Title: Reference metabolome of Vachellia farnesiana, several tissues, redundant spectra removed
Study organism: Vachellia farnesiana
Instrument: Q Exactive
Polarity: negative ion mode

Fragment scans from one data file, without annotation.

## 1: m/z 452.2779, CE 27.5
dominant (>50%): 78.9577 452.2780
major (15-50%): 152.9949 171.0055
minor (4-15%): 96.9684 255.2330

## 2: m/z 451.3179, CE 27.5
dominant (>50%): 59.0125
major (15-50%): 83.0489 391.2967
minor (4-15%): 81.0333 392.2996

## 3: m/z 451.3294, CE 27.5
dominant (>50%): 96.9589 451.3288
major (15-50%): 83.0490
minor (4-15%): 81.0333 224.1766 225.1604 433.3188
trace (<4%): 59.0125 333.2296

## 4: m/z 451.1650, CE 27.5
dominant (>50%): 334.0734
minor (4-15%): 220.1463 221.1537 236.1046 335.0775 337.1334 351.1122 391.1436
trace (<4%): 174.9909

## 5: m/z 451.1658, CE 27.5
dominant (>50%): 96.9589
major (15-50%): 451.1639
minor (4-15%): 83.0490
trace (<4%): 59.0124

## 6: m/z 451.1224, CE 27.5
dominant (>50%): 108.9008
minor (4-15%): 89.0233 110.8980 315.8254 415.1466 451.1216
trace (<4%): 168.8215 169.9198 192.8679 341.2596 381.6530

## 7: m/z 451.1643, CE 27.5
dominant (>50%): 96.9589
major (15-50%): 451.1639
minor (4-15%): 59.0125

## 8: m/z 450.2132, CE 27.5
dominant (>50%): 180.0658 450.2130
major (15-50%): 59.0125 163.0392 222.0765
minor (4-15%): 58.0285 72.0078 74.0233 93.0333 107.0491 119.0491 178.0866 181.0693 275.0927 276.0955 390.1913 432.2023
trace (<4%): 173.0442 225.1496 227.1290

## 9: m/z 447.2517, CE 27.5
dominant (>50%): 279.2328
minor (4-15%): 78.9578 110.9842 185.0213 280.2362 447.2518

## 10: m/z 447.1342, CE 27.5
dominant (>50%): 447.1340
major (15-50%): 78.9577 149.0000
trace (<4%): 59.0125 62.9628 96.9684 158.9244 179.0106 205.1593 431.1021

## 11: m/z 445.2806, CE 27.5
dominant (>50%): 59.0125
minor (4-15%): 96.9589 311.2227
trace (<4%): 91.0388

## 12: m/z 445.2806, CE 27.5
dominant (>50%): 59.0125
minor (4-15%): 311.2226
